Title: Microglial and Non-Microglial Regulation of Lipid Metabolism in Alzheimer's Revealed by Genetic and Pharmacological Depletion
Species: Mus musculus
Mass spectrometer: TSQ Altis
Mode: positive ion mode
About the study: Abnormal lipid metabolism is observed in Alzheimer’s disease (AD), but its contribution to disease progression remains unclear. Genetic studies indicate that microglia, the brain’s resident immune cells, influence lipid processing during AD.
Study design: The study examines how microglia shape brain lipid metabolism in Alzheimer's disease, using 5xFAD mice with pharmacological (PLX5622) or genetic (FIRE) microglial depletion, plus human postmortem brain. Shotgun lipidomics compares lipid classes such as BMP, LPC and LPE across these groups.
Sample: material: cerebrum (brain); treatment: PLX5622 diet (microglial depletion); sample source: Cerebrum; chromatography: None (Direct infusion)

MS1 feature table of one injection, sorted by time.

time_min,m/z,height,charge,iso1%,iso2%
0.03,853.6,8.0e5,-,-,-
0.05,917.7,3.4e5,-,-,-
0.07,997.1,4.3e5,-,-,-
0.08,602.6,9.9e5,-,-,-
0.08,703.7,3.2e5,-,-,-
0.10,902.5,5.0e5,-,-,-
0.13,826.1,3.2e5,-,-,-
0.15,895.6,5.7e5,-,-,-
0.17,543.2,8.4e5,-,-,-
0.17,626.3,7.6e5,-,-,-
0.17,662.5,4.6e5,-,-,-
0.17,947.8,3.5e5,-,-,-
0.17,905.5,3.1e5,-,-,-
0.18,578.4,3.2e5,-,-,-
0.18,890.3,3.1e5,-,-,-
0.20,535.3,5.6e5,-,-,-
0.20,889.7,3.6e5,-,-,-
0.22,748.9,8.0e5,-,-,-
0.22,687.7,4.8e5,-,-,-
0.22,575.6,4.0e5,-,-,-
0.22,914.2,3.5e5,-,-,-
0.22,720.1,3.1e5,-,-,-
0.23,629.5,6.0e5,-,-,-
0.23,689.1,4.7e5,-,-,-
0.23,649.5,3.2e5,-,-,-
0.25,760.6,9.2e6,-,-,-
0.25,626.4,8.1e5,-,-,-
0.25,601.0,4.2e5,-,-,-
0.25,544.8,4.0e5,-,-,-
0.25,647.6,3.8e5,-,-,-
0.25,912.9,3.1e5,-,-,-
0.27,826.6,1.1e6,-,-,-
0.27,878.6,6.8e5,-,-,-
0.27,641.5,4.9e5,-,-,-
0.27,559.3,3.0e5,-,-,-
0.28,721.1,4.2e5,-,-,-
0.28,892.2,3.2e5,-,-,-
0.28,883.9,3.1e5,-,-,-
0.32,915.2,3.0e5,-,-,-
0.33,861.9,4.6e5,-,-,-
0.35,615.4,3.5e5,-,-,-
0.35,930.4,3.3e5,-,-,-
0.35,875.4,3.1e5,-,-,-
0.35,978.5,3.1e5,1,71,-
0.35,645.8,3.0e5,-,-,-
0.35,863.3,3.0e5,-,-,-
0.37,877.6,3.7e5,-,-,-
0.38,971.4,3.3e5,-,-,-
0.40,997.5,3.1e5,-,-,-
0.42,629.8,3.9e5,-,-,-
0.42,617.6,3.8e5,-,-,-
0.43,624.4,4.2e5,-,-,-
0.43,885.2,3.8e5,-,-,-
0.45,570.5,3.1e5,-,-,-
0.45,944.3,3.0e5,1,82,-
0.48,862.8,4.0e5,-,-,-
0.48,952.6,3.1e5,-,-,-
0.50,826.1,4.7e5,-,-,-
0.50,827.2,4.1e5,-,-,-
0.50,918.5,3.4e5,1,73,-
0.50,559.4,3.0e5,-,-,-
0.52,935.2,3.1e5,-,-,-
0.52,660.5,3.0e5,-,-,-
0.53,667.6,4.1e5,-,-,-
0.53,970.6,3.6e5,-,-,-
0.53,827.8,3.5e5,-,-,-
0.53,541.2,3.4e5,-,-,-
0.53,963.1,3.2e5,1,79,-
0.55,687.7,4.4e5,-,-,-
0.55,929.9,3.3e5,-,-,-
0.55,971.0,3.1e5,-,-,-
0.57,896.4,3.5e5,-,-,-
0.57,948.2,3.1e5,-,-,-
0.58,546.0,3.4e5,-,-,-
0.60,569.2,3.0e5,-,-,-
0.62,895.5,3.7e5,-,-,-
0.62,617.6,3.1e5,-,-,-
0.63,868.7,3.6e5,-,-,-
0.63,894.6,3.5e5,-,-,-
0.63,985.4,3.1e5,-,-,-
0.63,942.7,3.0e5,-,-,-
0.65,689.4,3.8e5,-,-,-
0.65,910.5,3.4e5,-,-,-
0.67,845.7,4.8e5,-,-,-
0.67,902.6,3.7e5,-,-,-
0.67,908.3,3.1e5,-,-,-
0.68,705.7,4.8e5,-,-,-
0.68,719.3,3.9e5,-,-,-
0.68,661.1,3.1e5,-,-,-
0.68,980.6,3.0e5,-,-,-
0.68,613.1,3.0e5,-,-,-
0.70,863.6,4.0e5,-,-,-
0.70,880.3,3.5e5,-,-,-
0.72,746.7,1.5e6,-,-,-
0.72,639.5,3.4e5,-,-,-
0.72,990.7,3.3e5,-,-,-
0.72,904.6,3.2e5,-,-,-
0.72,857.1,3.0e5,-,-,-
0.73,688.7,3.8e5,-,-,-
0.73,876.7,3.6e5,-,-,-
